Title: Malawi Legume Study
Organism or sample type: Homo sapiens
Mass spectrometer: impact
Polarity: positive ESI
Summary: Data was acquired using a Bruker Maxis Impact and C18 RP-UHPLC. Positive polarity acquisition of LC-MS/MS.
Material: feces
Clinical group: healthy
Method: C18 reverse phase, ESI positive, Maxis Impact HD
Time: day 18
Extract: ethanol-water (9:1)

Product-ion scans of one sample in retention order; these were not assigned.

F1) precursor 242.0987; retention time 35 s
77.918 7
137.029 5
156.035 6
159.023 5
196.938 5
197.129 19
198.003 5
214.256 4
217.949 6
220.048 8
222.925 5
224.098 11
225.093 4
242.100 100

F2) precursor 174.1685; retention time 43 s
102.091 7
108.989 6
113.963 5
122.022 8
149.005 4
150.013 8
151.020 8
156.137 100
157.138 16
159.033 6
159.072 5
162.017 5
169.948 9
174.166 40

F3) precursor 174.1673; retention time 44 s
99.006 7
114.089 8
129.013 5
132.003 14
133.091 6
138.063 4
142.038 6
150.013 15
151.939 6
154.964 5
156.138 100
157.141 20
159.031 13
174.169 16

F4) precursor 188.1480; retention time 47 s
86.096 15
102.971 8
119.947 8
128.105 50
128.930 8
129.113 10
131.025 8
131.117 8
145.133 100
145.928 9
169.136 12
170.155 8
181.949 11
188.149 8

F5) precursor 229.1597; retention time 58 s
86.097 46
114.971 8
116.070 100
126.093 8
135.951 10
149.012 9
157.039 7
168.018 9
174.969 8
177.019 10
192.149 11
197.064 9
203.025 8
207.021 7

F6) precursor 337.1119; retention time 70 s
95.082 32
130.068 100
137.050 29
151.084 21
157.099 42
164.977 37
198.894 23
200.853 22
219.973 23
229.070 27
247.128 26
267.073 26
296.900 24
310.043 24

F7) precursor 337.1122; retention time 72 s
105.037 25
130.065 100
136.086 20
154.949 20
229.103 30
251.012 19
291.875 27
296.202 19
302.971 33
304.948 22
309.925 20
313.202 22
327.025 19
335.118 24

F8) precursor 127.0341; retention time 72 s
84.044 17
84.959 100
99.070 25
102.969 53
111.044 21
120.035 14
120.982 22

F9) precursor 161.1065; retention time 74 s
89.041 9
105.017 9
110.976 8
115.043 8
121.025 9
131.978 8
134.983 9
144.080 100
145.080 18
149.064 9
150.029 9
153.096 10
155.060 8
161.108 21

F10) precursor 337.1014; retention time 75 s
101.070 82
169.196 49
176.974 58
193.019 78
256.921 47
270.134 53
272.154 58
278.057 82
302.912 58
306.989 58
312.076 58
320.798 51
335.119 100
335.225 49

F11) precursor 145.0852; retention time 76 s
81.033 34
84.961 40
85.022 22
104.011 27
116.055 29
117.004 36
117.058 33
117.071 61
118.074 27
119.013 68
122.018 46
142.063 23
143.072 100
145.083 61

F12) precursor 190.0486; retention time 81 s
81.068 6
98.970 6
116.004 5
139.985 6
143.110 5
144.041 8
144.988 6
154.999 5
162.056 72
162.974 5
163.059 5
165.986 6
179.792 5
190.049 100

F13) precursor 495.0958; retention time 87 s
178.042 9
183.023 11
184.040 10
209.014 16
227.022 12
232.046 10
241.999 11
242.992 9
245.036 22
254.994 11
256.113 9
313.148 12
361.060 100
362.076 16

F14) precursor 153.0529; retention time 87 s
98.018 6
106.962 9
107.013 4
107.049 100
108.059 8
111.041 5
113.957 6
117.021 6
129.035 6
141.005 7
148.104 5
151.037 6

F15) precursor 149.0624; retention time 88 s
88.017 10
105.933 6
105.952 9
107.050 6
118.999 8
122.023 7
126.015 6
127.089 8
132.006 19
137.056 9
149.061 100

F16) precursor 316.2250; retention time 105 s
86.081 10
116.071 16
145.063 9
147.093 11
149.061 100
173.122 9
177.065 10
212.959 10
250.160 10
257.153 11
270.153 8
273.100 10
275.028 9
306.156 11

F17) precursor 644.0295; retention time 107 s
138.054 100
152.984 74
168.066 68
216.954 66
255.024 77
272.956 74
334.103 66
334.243 83
365.687 72
433.428 68
514.593 66
526.375 68
546.100 72
602.039 100

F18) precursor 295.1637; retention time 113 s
107.087 6
119.049 8
132.099 7
136.075 100
137.082 8
150.074 10
177.085 6
194.052 6
250.942 11
256.914 6
272.192 6
277.161 8
278.144 6
295.166 35

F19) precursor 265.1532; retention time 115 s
101.069 10
120.078 7
128.984 7
145.028 14
149.057 13
177.055 100
178.059 10
205.142 7
212.049 7
231.150 8
243.079 9
248.128 14
260.931 8
265.152 72

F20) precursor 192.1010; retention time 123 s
81.032 5
95.003 3
110.075 4
134.060 4
134.892 4
135.046 8
139.980 6
143.996 4
150.091 4
166.987 3
169.991 3
182.033 4
189.971 3
192.101 100

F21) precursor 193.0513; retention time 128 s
83.062 6
86.095 4
128.049 10
133.033 4
133.105 7
135.043 8
146.060 100
147.064 8
148.047 5
163.939 4
174.056 23

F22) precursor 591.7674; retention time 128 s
164.056 100
165.057 14
167.813 10
217.114 11
248.034 11
260.119 15
279.019 13
302.171 10
372.201 14
394.316 10
476.403 12
496.219 11
541.537 11
553.668 12

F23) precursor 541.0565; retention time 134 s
156.009 35
157.012 8
158.003 4
271.033 100
272.033 21
273.027 9
363.003 5
445.169 4
457.405 4

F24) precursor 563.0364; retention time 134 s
156.010 7
271.026 8
272.036 6
272.140 5
291.157 5
293.012 100
294.018 11
311.018 10
313.107 4
334.042 6
348.990 4
363.012 11
446.477 5
560.274 5

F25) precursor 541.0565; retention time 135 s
108.043 7
116.027 7
156.011 48
157.017 9
172.037 8
203.035 7
236.011 7
271.031 100
272.031 20
340.013 7
360.117 7
364.013 9
424.423 10
456.095 8

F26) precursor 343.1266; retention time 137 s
121.069 5
128.089 4
142.086 5
151.076 5
161.064 5
163.071 8
166.012 4
198.047 9
224.026 8
226.060 5
236.991 5
269.065 5
305.191 5
343.130 100

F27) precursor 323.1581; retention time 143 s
123.048 8
124.075 100
129.101 15
166.085 14
180.022 9
183.980 9
195.026 11
244.138 9
263.082 8
274.334 10
303.150 9
305.141 11
306.128 12
321.203 12

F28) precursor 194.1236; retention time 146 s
121.065 24
122.063 37
123.067 86
124.077 100
125.083 39
127.089 29
132.078 31
133.097 34
144.085 26
147.089 23
149.104 33
177.036 31
181.037 33
186.120 32

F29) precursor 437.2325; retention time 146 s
121.102 7
123.087 8
175.088 7
179.162 8
182.091 7
215.027 6
223.083 6
253.037 6
298.120 7
335.905 12
408.181 8
416.106 8
435.245 6
437.235 100

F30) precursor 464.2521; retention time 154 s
157.068 10
252.086 10
275.056 11
304.154 10
310.672 9
328.164 14
335.334 10
374.940 10
393.197 12
399.984 10
400.420 12
433.022 10
434.068 11
464.249 100

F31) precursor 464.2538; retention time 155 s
151.086 8
168.068 10
196.102 8
227.021 9
235.094 9
238.039 8
287.962 13
319.190 8
337.206 8
379.258 9
383.822 8
394.377 11
412.154 8
464.247 100

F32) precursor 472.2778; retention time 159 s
86.098 10
190.099 11
204.105 13
205.132 17
206.116 16
207.115 10
219.926 10
258.178 13
270.152 10
335.219 11
354.052 12
455.236 11
467.572 13
472.278 100

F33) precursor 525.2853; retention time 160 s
119.076 9
125.063 9
246.124 11
269.059 8
270.046 8
277.164 8
307.133 11
333.017 8
345.361 8
370.075 9
405.132 9
519.629 8
523.294 14
525.284 100

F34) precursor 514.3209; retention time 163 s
140.065 13
187.105 100
188.110 26
189.810 13
200.126 13
263.140 12
300.190 18
310.173 18
310.229 14
311.217 17
333.032 13
500.243 13
501.282 11
514.327 16

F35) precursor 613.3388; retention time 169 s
317.058 10
399.957 9
459.971 10
486.180 9
507.778 11
512.171 15
534.979 9
547.005 11
568.154 9
574.726 9
581.630 9
610.235 10
611.349 10
613.335 100

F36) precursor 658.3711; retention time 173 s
214.150 21
241.171 24
244.061 22
244.098 23
262.076 24
333.828 21
528.203 28
532.868 27
538.727 26
552.285 34
606.954 36
641.080 26
656.317 26
658.375 100

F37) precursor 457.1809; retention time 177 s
136.078 15
140.069 10
149.056 10
154.087 8
181.109 8
184.018 9
184.947 8
229.066 15
271.085 8
330.155 8
332.099 100
333.103 27
372.984 8
457.183 15

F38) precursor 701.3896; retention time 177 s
133.088 7
159.076 7
337.110 7
434.999 7
455.278 7
498.595 9
542.391 7
571.978 8
607.955 8
644.008 28
659.212 7
698.311 10
698.443 11
701.391 100

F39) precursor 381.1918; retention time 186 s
86.092 11
185.054 11
186.103 12
200.114 15
220.085 11
243.115 11
245.108 12
256.143 11
258.123 12
259.135 100
260.133 20
320.114 13
331.221 18
343.956 10

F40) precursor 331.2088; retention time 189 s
132.103 2
149.061 8
182.995 2
209.200 3
210.108 2
215.020 2
239.184 2
266.736 4
271.024 2
276.726 2
291.079 3
291.933 2
329.193 12
331.209 100

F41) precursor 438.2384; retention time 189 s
204.101 14
207.111 65
245.129 13
313.152 24
314.167 76
315.163 14
318.160 23
335.058 14
378.096 64
379.100 13
420.144 20
421.152 13
435.265 14
438.235 100

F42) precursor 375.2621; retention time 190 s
83.049 91
84.052 18
98.094 8
115.075 35
124.073 8
127.075 10
128.055 9
137.092 10
158.117 41
159.118 11
221.132 11
298.080 9
373.177 16
375.261 100

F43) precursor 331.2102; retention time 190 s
86.095 4
132.113 4
149.060 11
149.131 4
198.087 4
211.081 5
249.149 5
249.311 4
250.932 4
282.112 4
283.098 4
290.907 5
329.197 12
331.210 100

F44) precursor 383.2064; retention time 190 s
84.944 16
132.101 15
135.087 11
136.076 12
171.959 13
186.114 13
213.983 12
236.051 13
254.142 13
259.132 100
260.132 15
265.099 15
302.671 11
383.209 98

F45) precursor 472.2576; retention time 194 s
133.084 10
166.089 17
189.100 10
232.132 10
254.147 13
375.281 10
392.425 13
406.849 12
412.717 11
417.232 10
465.788 10
469.253 15
469.767 16
472.256 100

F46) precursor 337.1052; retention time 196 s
129.102 3
146.058 3
186.080 4
229.119 4
232.978 3
257.129 9
258.133 5
259.150 4
285.120 20
299.137 5
303.137 17
304.148 3
305.124 4
337.105 100

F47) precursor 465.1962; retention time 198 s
153.055 9
227.974 10
232.064 9
252.056 9
270.136 9
279.215 14
315.116 10
344.174 19
366.064 10
394.787 11
410.701 10
424.016 9
454.157 10
465.196 100

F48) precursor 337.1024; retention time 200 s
120.059 7
126.056 5
148.076 6
194.083 6
207.112 7
235.040 6
250.972 5
269.126 8
280.156 7
294.051 5
306.194 6
322.203 7
331.190 6
337.105 100

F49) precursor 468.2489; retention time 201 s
211.127 12
237.099 11
265.141 11
270.251 14
285.165 38
323.191 14
343.161 48
344.170 100
345.176 27
346.164 11
433.753 12
466.171 14
466.230 18
468.253 57

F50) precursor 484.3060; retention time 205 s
83.085 7
93.058 8
140.075 8
187.140 9
218.089 7
229.124 7
252.189 7
272.124 11
444.530 7
449.463 7
468.223 7
477.726 11
482.289 31
484.304 100

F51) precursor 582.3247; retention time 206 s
133.087 11
233.178 11
312.944 13
397.185 12
437.725 11
475.667 16
483.251 14
512.150 11
558.237 14
579.364 18
579.854 13
580.364 14
580.821 19
582.324 100

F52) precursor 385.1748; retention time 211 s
117.093 10
124.078 9
148.068 9
160.138 9
188.071 13
213.969 11
232.057 52
255.111 13
258.139 11
260.090 18
261.100 27
283.102 12
334.035 12
385.173 100

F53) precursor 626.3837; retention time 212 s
89.064 8
235.820 7
243.941 6
246.923 6
247.930 11
308.044 6
476.989 8
477.997 7
541.002 6
541.725 7
602.200 9
622.024 19
623.035 100
624.034 25

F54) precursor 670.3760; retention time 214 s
135.119 11
285.097 12
412.202 13
431.237 15
462.991 11
561.455 11
616.810 14
623.138 14
659.401 13
667.355 20
667.461 12
667.902 15
668.396 19
670.382 100

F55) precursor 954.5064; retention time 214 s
125.936 20
129.053 15
253.196 10
337.113 10
413.121 11
487.951 12
573.785 9
732.434 10
753.526 12
795.121 10
910.521 12
910.574 10
911.540 10
954.513 100

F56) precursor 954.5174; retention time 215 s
103.120 74
159.080 67
253.200 67
273.131 67
349.133 70
355.146 77
386.878 88
471.067 86
552.133 67
680.451 81
829.132 67
910.506 100
928.835 86
950.295 74

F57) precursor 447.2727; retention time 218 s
169.021 12
209.059 12
239.034 10
251.097 10
322.182 11
353.666 12
360.023 10
361.118 16
386.684 10
396.127 10
414.686 12
435.229 11
444.299 12
447.269 100

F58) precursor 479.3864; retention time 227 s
181.033 44
183.120 67
186.114 49
199.154 48
243.148 43
329.132 47
359.157 57
408.327 72
409.211 51
425.355 87
436.019 46
443.363 100
461.373 57
476.387 47

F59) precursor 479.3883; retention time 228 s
102.073 9
152.067 10
209.131 11
224.948 11
319.242 13
408.319 15
408.498 12
425.354 40
426.357 10
459.172 13
459.667 17
468.176 25
477.409 11
479.387 100

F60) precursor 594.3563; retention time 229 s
80.057 6
124.080 4
133.086 14
144.078 5
155.100 4
164.070 6
177.113 7
211.120 6
343.165 100
344.168 30
345.170 12
467.243 7
591.314 42
592.324 28

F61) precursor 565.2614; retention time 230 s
112.089 14
177.055 23
407.097 10
423.086 10
441.085 13
450.348 27
451.356 18
468.360 100
469.358 21
477.465 10
486.365 63
487.368 24
497.083 10
565.261 39

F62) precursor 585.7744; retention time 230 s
164.067 7
343.165 100
344.164 6
381.070 5
423.085 7
462.197 6
468.350 7
490.337 8
497.084 11
565.267 38
565.762 26
566.261 8
574.261 8
574.763 6

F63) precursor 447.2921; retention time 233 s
142.916 5
159.112 4
201.000 5
221.087 4
236.880 5
266.126 5
288.972 4
295.225 4
325.108 4
328.832 6
337.139 5
411.294 5
429.247 4
447.291 100

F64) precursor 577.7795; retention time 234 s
99.988 12
142.938 14
165.097 12
261.024 14
280.048 14
335.034 13
420.164 12
425.098 27
481.090 47
557.264 13
566.272 100
566.774 69
567.267 14
575.321 15

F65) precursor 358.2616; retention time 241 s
81.069 10
101.062 7
137.128 12
143.001 7
160.078 9
173.049 8
175.148 8
194.955 8
196.134 7
210.895 8
275.207 8
338.269 10
356.273 14
358.258 100

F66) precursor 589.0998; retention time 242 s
89.059 10
133.082 13
164.072 7
177.113 10
333.188 8
343.164 100
344.165 23
347.195 6
462.202 8
464.217 11
465.232 6
466.232 11
586.309 6
587.288 7

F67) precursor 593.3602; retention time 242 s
89.058 12
133.086 21
146.090 8
177.114 12
211.123 9
343.166 100
344.167 45
411.216 9
465.224 12
466.234 7
467.242 19
509.187 7
590.310 22
591.320 40

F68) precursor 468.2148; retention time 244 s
145.099 11
164.111 11
173.135 11
199.086 12
253.199 13
285.129 14
344.138 12
371.263 23
407.166 12
408.188 27
411.297 15
434.348 16
466.298 12
468.215 100

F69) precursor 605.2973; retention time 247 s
124.082 9
148.077 47
166.086 100
271.132 10
273.161 21
289.153 45
291.169 74
337.105 11
381.306 8
462.194 10
480.215 10
587.296 12
603.286 12
605.303 61

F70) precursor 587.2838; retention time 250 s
144.080 21
177.112 21
221.116 15
343.164 100
344.173 33
346.192 27
406.217 17
462.201 42
463.208 42
464.215 57
465.222 40
466.229 20
585.268 21
587.282 84

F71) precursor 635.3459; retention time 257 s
133.083 6
146.091 6
180.103 13
188.104 8
206.116 15
222.114 62
223.118 11
301.156 9
344.174 11
345.186 21
347.196 100
348.202 23
466.238 9
610.299 6

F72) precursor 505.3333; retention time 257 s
89.061 8
104.075 6
153.023 7
188.106 8
222.016 5
243.136 6
286.847 6
313.668 6
337.203 6
361.352 6
443.313 7
467.162 8
481.272 8
505.335 100

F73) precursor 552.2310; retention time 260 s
133.086 8
177.116 11
395.227 23
413.235 51
414.239 14
431.248 33
432.249 10
449.255 8
493.199 29
511.205 53
529.215 100
530.216 30
531.211 14
531.248 9

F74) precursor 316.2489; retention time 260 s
85.028 33
105.031 6
142.052 4
149.060 25
150.063 4
155.145 8
161.021 5
166.083 4
207.105 3
231.806 4
257.173 8
302.091 3
308.700 4
316.251 100

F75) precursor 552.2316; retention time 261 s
133.091 5
395.230 16
396.229 6
413.234 51
414.237 15
431.247 18
432.257 6
493.192 20
511.205 29
512.212 15
529.215 100
530.220 30
531.210 7
552.240 6

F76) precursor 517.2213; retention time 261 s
89.060 4
102.070 9
127.081 5
142.938 100
144.926 4
160.946 12
195.116 5
303.236 4
315.086 5
357.280 7
514.284 6
514.377 7
515.401 7
517.218 48

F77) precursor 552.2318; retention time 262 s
161.130 7
395.225 25
396.226 9
413.239 65
414.239 17
431.248 20
493.191 23
494.202 9
511.206 39
512.204 13
529.213 100
530.215 29
531.223 13
547.214 7

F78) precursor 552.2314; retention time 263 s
149.129 7
395.224 19
413.237 61
414.241 16
431.249 19
432.254 9
493.197 29
494.198 7
511.204 43
512.205 7
529.214 100
530.219 31
531.208 9
547.234 5

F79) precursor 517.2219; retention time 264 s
80.055 5
113.965 5
142.938 100
144.937 6
229.197 5
231.087 5
357.281 7
375.692 6
381.286 5
404.209 6
417.331 7
469.226 5
514.384 6
517.220 57

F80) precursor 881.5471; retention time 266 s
159.121 8
245.154 6
337.257 6
355.265 87
356.268 22
357.229 6
357.277 11
373.274 100
374.277 23
375.282 7
391.280 21
409.294 64
410.300 23
784.566 8

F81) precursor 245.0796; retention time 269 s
129.074 13
145.101 13
170.078 9
193.037 10
199.065 11
202.094 9
203.061 15
207.950 9
217.081 17
223.176 10
229.077 11
232.120 25
233.135 10
241.126 100

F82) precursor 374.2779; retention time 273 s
145.101 5
159.117 5
199.149 5
213.164 7
239.180 9
245.154 8
254.203 6
337.253 6
355.264 100
356.267 27
357.270 4
374.278 8

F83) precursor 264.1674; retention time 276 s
84.083 9
109.074 8
133.041 10
173.089 8
185.047 12
198.140 8
224.126 36
228.148 10
233.133 49
241.118 11
242.135 100
246.155 19
255.159 11
264.164 25

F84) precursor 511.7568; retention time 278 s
121.104 12
123.119 7
124.988 8
161.132 9
219.030 8
279.037 18
335.023 7
425.101 9
473.004 7
481.088 10
491.235 8
500.249 100
500.749 51
501.247 22

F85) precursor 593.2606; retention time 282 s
164.071 19
180.102 76
301.125 11
301.152 37
303.170 100
304.172 22
343.168 77
344.168 37
414.232 23
431.253 12
468.253 26
469.251 11
573.279 16
591.316 45

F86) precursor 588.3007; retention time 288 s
154.931 13
180.103 13
297.122 23
299.135 17
303.173 11
343.165 100
404.195 14
462.194 18
463.215 16
464.218 16
465.232 17
585.271 21
586.271 23
588.303 17

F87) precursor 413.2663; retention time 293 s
85.029 13
145.097 11
216.024 12
266.324 11
271.229 14
290.158 13
324.987 12
327.271 13
337.131 11
337.259 11
399.341 18
402.657 12
411.285 20
413.270 100

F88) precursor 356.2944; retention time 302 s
83.084 29
85.026 100
97.106 32
148.126 27
161.131 31
162.029 29
167.052 28
193.130 51
224.159 33
247.161 30
288.119 35
297.205 40
322.009 43
347.704 29

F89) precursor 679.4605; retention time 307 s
261.236 7
279.154 7
290.098 7
365.141 7
440.136 8
445.033 8
529.307 9
546.092 8
555.576 9
594.153 8
611.581 8
638.856 7
647.200 9
679.460 100

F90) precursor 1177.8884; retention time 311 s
357.279 100
358.283 24
375.290 10
785.593 32
786.598 17
787.601 4

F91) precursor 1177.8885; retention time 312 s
357.279 100
358.283 29
375.291 10
785.594 37
786.598 19
787.599 5
